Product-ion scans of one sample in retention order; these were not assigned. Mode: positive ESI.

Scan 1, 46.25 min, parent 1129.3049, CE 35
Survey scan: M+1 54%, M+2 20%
+++ (>33%):
613.9219 650.0303 526.2440 526.1948 442.0124 920.8439 552.5434 409.2986 736.6554 480.4796 789.2634 789.3701 368.3595
++ (8-33%):
409.2651 526.0074 736.1724 385.4068 526.3105 537.0469 561.6860 921.0980 368.2629 956.0708 381.2989 409.3330

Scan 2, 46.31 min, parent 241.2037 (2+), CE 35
+++ (>33%):
342.2639
++ (8-33%):
343.2675

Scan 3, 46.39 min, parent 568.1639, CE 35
+++ (>33%):
526.1890 409.2628 442.0039
++ (8-33%):
334.8521 163.9193 176.0026 185.2098 400.2264 145.0972 474.7593 510.1031 145.0847 474.8806 380.3866 380.4421 474.8165 145.0927

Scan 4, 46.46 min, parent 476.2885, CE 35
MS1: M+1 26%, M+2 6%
+++ (>33%):
441.2509
++ (8-33%):
279.1259
+ (<8%):
235.0996 323.1512 399.2032 191.0736 311.1511 334.8495

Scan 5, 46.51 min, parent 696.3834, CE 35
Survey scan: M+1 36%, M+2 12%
+++ (>33%):
649.9966 643.3346 552.4979 235.0996 442.0019 334.8541 526.1654 502.2723
++ (8-33%):
340.7982 526.2138 613.8441 381.0200 381.0488 480.2947 613.9169 328.6796 480.3451 280.2040 497.6654 435.2815 552.5887 552.4266 200.8416

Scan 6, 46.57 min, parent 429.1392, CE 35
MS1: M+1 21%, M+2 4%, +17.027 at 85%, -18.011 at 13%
+++ (>33%):
334.8665 381.0532 334.7967 259.9171 371.3465 111.9976 251.1490 354.2414 159.0839 273.7983 378.0694
++ (8-33%):
409.8100 176.0755 165.8676 111.9877 384.8805 273.7687 292.7252 378.2026 409.9278 176.0685 136.8528 251.1250 292.7540 210.1484

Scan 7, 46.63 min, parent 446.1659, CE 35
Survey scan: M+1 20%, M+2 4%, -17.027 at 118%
+++ (>33%):
393.1178 442.0048 409.2634 381.0364 249.8006
++ (8-33%):
301.6696 409.1262 421.9040 398.6643 394.3184 409.2374 259.1236 380.3119 144.8327 394.1925 210.8007 393.0188 252.8669 144.8203 394.2430 409.1778 441.7979 210.7610 279.2051 259.1031 142.9420 217.1389 298.7405

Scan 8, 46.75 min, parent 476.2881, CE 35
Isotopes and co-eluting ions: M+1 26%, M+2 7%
+++ (>33%):
442.2542
++ (8-33%):
441.2522
+ (<8%):
324.1557 280.1288 324.2096 400.2072

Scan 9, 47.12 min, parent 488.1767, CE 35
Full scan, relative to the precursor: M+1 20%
+++ (>33%):
359.1091 341.1003 307.1027 409.2555 354.1188 340.0638
++ (8-33%):
315.7121 152.1608 214.1490 462.0712 224.1054 462.1302 437.3617 238.9473 224.0538 478.1888 216.7886 143.1779 152.0122 341.0641

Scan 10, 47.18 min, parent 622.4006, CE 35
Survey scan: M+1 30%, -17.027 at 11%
+++ (>33%):
605.3739 606.3773
+ (<8%):
309.1907 265.1645 397.2422 353.2167

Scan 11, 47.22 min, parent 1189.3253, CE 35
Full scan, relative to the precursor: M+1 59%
+++ (>33%):
613.8979 552.5070 789.3021 425.0134 920.8552 650.0055
++ (8-33%):
834.5123 821.4008 408.4860 322.6596 369.7505 512.4927 821.5811 1176.1311 1169.7058 455.4187 512.6032

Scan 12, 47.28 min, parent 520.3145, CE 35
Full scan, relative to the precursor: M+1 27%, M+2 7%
+++ (>33%):
485.2768 486.2796
++ (8-33%):
235.0995 191.0732 279.1255 323.1515 367.1777 367.2321
+ (<8%):
179.0734 324.1555 191.1275 365.1978 236.1038 280.1284 399.2034 368.1805 443.2299 192.0764 321.1718 311.1519 279.1804 267.1255 355.1769 223.0989

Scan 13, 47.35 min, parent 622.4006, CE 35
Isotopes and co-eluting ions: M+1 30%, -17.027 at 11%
+++ (>33%):
605.3765
++ (8-33%):
606.3791
+ (<8%):
309.1917 397.2440 353.2176 561.3487

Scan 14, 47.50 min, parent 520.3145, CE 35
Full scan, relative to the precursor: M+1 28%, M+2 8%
+++ (>33%):
486.2804 191.0734
++ (8-33%):
235.0997 324.1549 368.1811
+ (<8%):
279.1261 368.2359 280.1294 236.1046 179.0735 323.1526 192.0768 444.2352 223.0999 191.1277 367.2329 366.2022 367.1777

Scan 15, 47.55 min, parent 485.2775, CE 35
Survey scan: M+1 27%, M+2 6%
+++ (>33%):
442.0268 191.0740 334.8704 147.0472 396.2531 425.0271
++ (8-33%):
206.9317 323.1571 420.3963 286.9075 425.1241 159.8663 286.7607 323.0731 250.8608 382.8249 202.8989 221.8388

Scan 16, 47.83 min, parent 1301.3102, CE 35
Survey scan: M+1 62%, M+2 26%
+++ (>33%):
442.0369 526.2083 850.0500 526.2409 613.9456 613.9072 552.5178 394.6685 409.2743 928.1752 617.6388 838.9160 1006.6154 1004.0854
++ (8-33%):
617.8120 927.2599 1005.0803 1014.9061 554.2222 1014.4612 409.3039 1152.2081 1013.3936

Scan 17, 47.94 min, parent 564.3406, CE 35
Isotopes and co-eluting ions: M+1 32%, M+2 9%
+++ (>33%):
552.5298 409.2861 381.0567 442.0273 334.8677 502.2975 465.2602 428.9876
++ (8-33%):
316.0367 217.2622 400.7488 181.9417 409.4531 428.8296 283.6903 208.1991 268.7277 208.2673 272.8630 524.4401 452.2986 268.7543 230.7521 467.4241 268.7658 421.1414 195.1573 338.2167

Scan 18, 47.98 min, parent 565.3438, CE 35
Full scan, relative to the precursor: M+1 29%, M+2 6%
+++ (>33%):
529.3033 235.0994 191.0732 530.3061
++ (8-33%):
271.0599 279.1256 367.1778 323.1519 433.1124 531.3056
+ (<8%):
411.2583 191.1275 233.1201 411.2044 236.1043 565.3426 323.2065 365.1989 487.2569 235.1533 321.1729 223.0995 192.0762 368.1804 189.0940 277.1465 272.0632 355.1780

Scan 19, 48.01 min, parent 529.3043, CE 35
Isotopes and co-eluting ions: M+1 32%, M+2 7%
+++ (>33%):
526.2172 409.2816 442.0238 315.7324
++ (8-33%):
460.4420 502.2992 334.8675 213.2628 489.8656 178.2104 418.0011 263.8243 148.1136 475.4709 490.0836 525.9926 158.8162 409.0973 525.7126 475.5275 525.9234 343.2236 442.0767 310.6764

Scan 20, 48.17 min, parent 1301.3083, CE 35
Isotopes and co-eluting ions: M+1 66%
+++ (>33%):
613.8975 442.0119 789.2819 409.2785
++ (8-33%):
690.4455 849.9620 544.5632 525.9208 998.1003 544.8129 691.2072 581.6922

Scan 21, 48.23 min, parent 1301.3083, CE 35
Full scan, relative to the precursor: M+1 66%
+++ (>33%):
613.9078 409.2604 526.1693 789.2830 442.0024 381.0412 849.9974 345.8771 920.8094 830.7003 383.6652 649.5781 505.9469 413.9269 994.3579
++ (8-33%):
413.8103 884.2654 488.8103 960.5136 584.6708 883.9973 1103.4230 414.0922 506.0675 452.6775 646.4568 414.1277

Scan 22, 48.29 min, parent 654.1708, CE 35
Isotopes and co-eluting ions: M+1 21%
+++ (>33%):
613.8874 552.4950 442.0098 526.1812 409.2676 480.4170 522.1193
++ (8-33%):
315.7132 432.8356 432.6764 575.0244 181.9756 526.2812 475.3053 233.1282 321.1089 279.8543 613.5934 650.2490 216.2675 203.8045 614.0837 233.1095

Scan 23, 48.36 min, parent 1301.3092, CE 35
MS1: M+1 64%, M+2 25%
+++ (>33%):
613.9104 442.0189 381.0511 899.7095 502.2892 873.0211
++ (8-33%):
360.7212 1141.1339 395.9686 670.0100 1143.1063 441.9503 514.3626 736.5630 670.1471 580.9295 544.2466 425.4417 514.5294 813.7195 699.9336 360.7778 581.1806 425.3899

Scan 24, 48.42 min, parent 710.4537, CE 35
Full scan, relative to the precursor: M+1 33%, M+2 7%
+++ (>33%):
693.4291
++ (8-33%):
694.4326 265.1649
+ (<8%):
397.2433 309.1919 441.2704 485.2964 353.2184 221.1385 605.3773 649.4038 235.1542 613.9066 529.3231

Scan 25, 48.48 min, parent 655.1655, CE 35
+++ (>33%):
552.5145 613.9011 409.2725 334.8579 381.0450 233.2463
++ (8-33%):
510.3569 278.7372 543.5005 436.1385 510.2401 581.2274 380.9854 543.9037 435.2704 525.9070 436.0641 279.1497 447.7386

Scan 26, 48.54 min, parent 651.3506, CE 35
+++ (>33%):
271.0596 519.1124
++ (8-33%):
433.1124
+ (<8%):
272.0631 520.1157 565.1552 475.1229

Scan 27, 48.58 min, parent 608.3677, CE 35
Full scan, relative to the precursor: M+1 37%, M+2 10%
+++ (>33%):
574.3324
++ (8-33%):
235.0997 191.0733
+ (<8%):
368.1802 575.3330 412.2061 279.1252 367.1775 526.2015 456.2885 236.1044 573.3297 280.1295 323.1519 192.0764

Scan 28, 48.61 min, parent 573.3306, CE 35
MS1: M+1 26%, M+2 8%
+++ (>33%):
526.1876 409.2611 442.0007 502.2768 434.2556 522.2162
++ (8-33%):
315.7170 381.0352 224.9080 525.8743 441.5394 204.8609 146.1329 146.1208 169.8852 298.7360 274.7741 237.3003 277.0114 511.0773 560.2208 411.0012 210.2105 224.8792 169.8727

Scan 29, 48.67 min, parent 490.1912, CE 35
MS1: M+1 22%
+++ (>33%):
207.1020 473.2990
++ (8-33%):
409.2556 441.9951 381.0257 334.8541 424.9900 480.4683 470.3728 480.3706 441.9308 348.0009
+ (<8%):
247.1354

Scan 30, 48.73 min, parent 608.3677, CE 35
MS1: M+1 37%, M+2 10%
+++ (>33%):
575.3356 552.5164 442.0110 502.2951
++ (8-33%):
574.2336 381.0623 169.9588 575.1883 574.0918 381.0366 401.6838 169.9293 441.0446 221.1144 526.4116 357.7605 574.3190 440.9341 155.0629 526.0311 425.0128 222.9243 275.7585 169.9123 224.9054 237.9646 219.0436 392.1938

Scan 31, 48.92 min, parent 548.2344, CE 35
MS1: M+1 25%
+++ (>33%):
526.2097 207.1018 381.0518
++ (8-33%):
409.2751 223.0938 395.1410 540.9066 425.0328 183.8113 155.0811 142.9903 484.8459 315.7216 425.0904 395.0339 290.2199 209.2353 153.8061 484.8789 290.2081 541.0802 143.0224 410.4653 541.1886 315.7359 209.2476 183.8799 395.1039

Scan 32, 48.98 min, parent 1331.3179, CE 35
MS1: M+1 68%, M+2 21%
+++ (>33%):
650.0551 409.2962 789.3470 502.3164 613.9471 850.0585 381.0738 442.0412
++ (8-33%):
460.4574 875.9946 923.2670 690.7725 492.1486 797.0164 506.6855 460.5115 876.1935 491.7972 460.3855 996.6739

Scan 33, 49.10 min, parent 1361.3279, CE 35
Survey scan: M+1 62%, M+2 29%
+++ (>33%):
526.2093 613.9014 650.0295 409.2716 1227.8381
++ (8-33%):
552.5001 552.5247 1032.1140 381.0474 737.6632 504.4924 613.6323 637.9372 653.5082 653.8467 425.0257 526.1268 896.5423 1016.0071 425.0112 484.7198 1142.8632 484.4994 517.1857 1017.0934 516.9863 484.7734 1017.5567

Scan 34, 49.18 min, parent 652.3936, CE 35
+++ (>33%):
617.3553 520.1163 526.2281 526.2015 650.0087
++ (8-33%):
272.0635 442.0088 235.0994 613.8832 271.0592 552.5010 552.5356 613.9408 409.2653 629.0796 409.2941 429.7297 650.6652 240.2229 424.9495 424.9968 628.4056 240.2138 239.0406 402.0508 205.9962 465.8679 441.1726

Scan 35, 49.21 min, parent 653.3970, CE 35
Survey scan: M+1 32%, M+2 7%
+++ (>33%):
617.3555 618.3587 235.0994
++ (8-33%):
279.1255 191.0731 520.1159 367.1776 411.2039 272.0633 271.0599 323.1516 499.3111 653.3976
+ (<8%):
619.3575 455.2298 521.1187 235.1536 519.1127 279.1802 411.2570 412.2083 368.1806 321.1726 613.9154 280.1292 365.1996 455.2860 650.0311

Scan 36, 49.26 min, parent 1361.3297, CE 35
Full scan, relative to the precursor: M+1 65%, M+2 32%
+++ (>33%):
613.9319 650.0411 552.5394 442.0332 850.0424 526.2227 409.2902
++ (8-33%):
1339.5366 486.3177 849.2288 398.2312 1103.0643 681.4102 840.2417 966.6857 1220.5754 566.6143 1019.6362 486.1720 781.6918 1221.6135 552.3003 566.8429 1219.3121 966.4427 1338.7321 737.1157

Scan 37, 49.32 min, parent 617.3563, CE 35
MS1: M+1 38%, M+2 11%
+++ (>33%):
381.0609 442.0264 552.5265 599.2504 502.3019 613.9315 315.7369 263.1156
++ (8-33%):
382.9995 400.0218 341.6826 581.8368 544.7653 263.0988 554.9681 400.1155 441.9215 424.1807 160.8805 382.9380 581.4291 206.8983 552.4642 196.0859 382.8914 206.8718 441.9578 399.9487

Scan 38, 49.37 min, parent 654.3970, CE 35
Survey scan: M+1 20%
+++ (>33%):
619.3635 613.9225 552.5322
++ (8-33%):
442.0246 502.3036 381.0652 522.1255 559.4792 509.3835 205.1695 268.8167 381.3707 381.3912 200.1179 233.8879 619.0292 509.1956 405.0321 559.2244 175.1509 509.0096 358.7250
+ (<8%):
175.1063

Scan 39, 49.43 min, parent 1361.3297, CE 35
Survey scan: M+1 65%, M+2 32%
+++ (>33%):
650.0596 409.2802 418.7383 1058.4335 820.3616 820.7188
++ (8-33%):
739.2331 417.6701 543.0085 842.2125 1151.9008 457.9103 458.0603 543.2599 1058.1761

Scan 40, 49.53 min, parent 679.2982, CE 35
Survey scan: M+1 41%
+++ (>33%):
552.5216 409.2787 315.7308 613.9135 240.2303 411.2985
++ (8-33%):
536.7710 480.5784 348.0887 465.0328 263.1083 347.9517 178.9446 537.1168 552.2278 581.3396 581.4882 351.6761

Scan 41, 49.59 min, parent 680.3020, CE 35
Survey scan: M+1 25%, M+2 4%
+++ (>33%):
613.9119 650.0239 442.0224 315.7325 552.5266 409.2764
++ (8-33%):
482.7298 518.6865 646.4712 295.1452 576.2529 581.2166 547.8077 482.7874 598.9616 369.8591 247.0710 547.8536 304.8640 518.4956 599.0779 366.1974 518.7422 247.1225 646.2678 213.7649 372.4424 480.5634

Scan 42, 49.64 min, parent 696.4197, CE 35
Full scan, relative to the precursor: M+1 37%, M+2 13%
+++ (>33%):
650.0292 613.9206 526.1891 442.0205 661.3772 552.5041 409.2855
++ (8-33%):
502.3229 649.9243 461.4223 410.6767 526.0449 527.2998 410.7263 552.5517 581.6839 552.0886 526.1148 361.3936 690.0054 618.9548 651.7949 690.1041 598.9067 211.9436 461.4578 650.1694 527.0814

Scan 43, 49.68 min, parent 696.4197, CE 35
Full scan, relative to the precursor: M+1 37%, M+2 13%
+++ (>33%):
661.3823 662.3857
++ (8-33%):
663.3853 279.1256 235.0995 367.1777 411.2038 323.1517 543.3378 455.2305
+ (<8%):
455.2838 368.1818 412.2077 280.1290 499.3116 650.0318 365.2000 323.2058 411.2588 409.2265 544.3411 279.1807 456.2330 499.2591 236.1036 497.2782 619.3397 575.3074

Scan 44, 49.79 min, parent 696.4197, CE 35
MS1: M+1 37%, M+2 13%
+++ (>33%):
663.3881 650.0421
++ (8-33%):
552.5418 661.6063 205.2017 267.7842 661.5507 650.2411 575.0601 661.2471 574.8591 649.6497 294.3174 480.3595 294.3004 661.4405 581.8185 642.1959 574.9578 642.1050 267.7528 205.1326 662.9802 199.9762
+ (<8%):
200.0188

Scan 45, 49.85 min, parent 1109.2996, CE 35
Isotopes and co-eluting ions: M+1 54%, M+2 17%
+++ (>33%):
613.9002 650.0477 480.4652 442.0314 649.9749 552.5372 334.8463 334.8734 1013.9847 552.4843 381.0319 562.0775 377.9325 502.3033
++ (8-33%):
508.2444 717.1219 441.9948 1013.5641 502.2596 1087.9796 649.6983 439.9321 614.7169 439.8337 886.3386 463.8131 723.4524 972.9802

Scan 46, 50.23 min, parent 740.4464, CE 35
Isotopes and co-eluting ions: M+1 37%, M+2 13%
+++ (>33%):
552.5228 706.4129 425.0170 230.2216 232.0683
++ (8-33%):
611.1351 511.7488 334.8706 720.1483 314.1125 571.1279 409.2919 202.2166 381.0537 221.8089 304.9947 525.9747 200.2267 550.4518 541.2245 613.4925 211.1844 296.1040 474.1155 377.4472 581.5767 297.7744 526.1885

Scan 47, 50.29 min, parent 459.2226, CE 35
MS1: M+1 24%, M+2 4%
+++ (>33%):
334.8660 369.1827 184.9085 413.9252 136.9765 316.7393 404.1342 398.2138 441.5335 350.6777 302.3106 291.9617 117.8804 404.0443 227.9670 137.0013 371.3736 369.1100 398.0603 287.0911 206.8424
++ (8-33%):
117.8942

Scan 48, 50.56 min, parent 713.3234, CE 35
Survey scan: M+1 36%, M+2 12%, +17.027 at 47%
+++ (>33%):
334.8621 552.5146 442.0143 329.6882 259.1182 565.0658 187.2151
++ (8-33%):
554.4039 554.0475 565.2313 276.2607 361.6565 319.3786 269.8776 319.3344 276.2744 394.6561 581.7662 525.6708 334.8141 507.5458 552.4013 269.8501 552.3195 613.6072

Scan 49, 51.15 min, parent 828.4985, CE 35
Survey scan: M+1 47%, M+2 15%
+++ (>33%):
650.0041 793.4674 381.0362 502.2729 299.2613 460.4118 301.8170
++ (8-33%):
497.4186 552.5307 294.8028 316.2779 819.0434 247.7468 758.8646 240.2250 301.8560 230.1795 555.7809 307.0083 694.1976 360.1118 759.0682 327.9702 301.7560 471.9304 255.2552 247.8123 497.1105

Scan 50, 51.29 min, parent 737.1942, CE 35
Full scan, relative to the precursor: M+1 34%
+++ (>33%):
519.1138 271.0601
++ (8-33%):
520.1172
+ (<8%):
433.1131 605.1147 489.1396 651.1971 272.0637

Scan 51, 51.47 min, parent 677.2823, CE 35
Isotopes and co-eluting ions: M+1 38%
+++ (>33%):
650.0085 334.8562 409.2523 581.5595 401.8202 437.0145 179.9570 381.0556 464.8933
++ (8-33%):
401.7487 181.1760 612.9971 234.1792 436.9776 179.9326 181.1476 404.0788

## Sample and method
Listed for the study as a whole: Petroselinum crispum, blank sample
Mass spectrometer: LTQ-FT (Thermo Fisher Scientific)
Sample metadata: tissue: shoot; organism: Petroselinum crispum; treatment: greenhouse grown; cultivar: Paramount
Study: LC-MS analysis of parsley
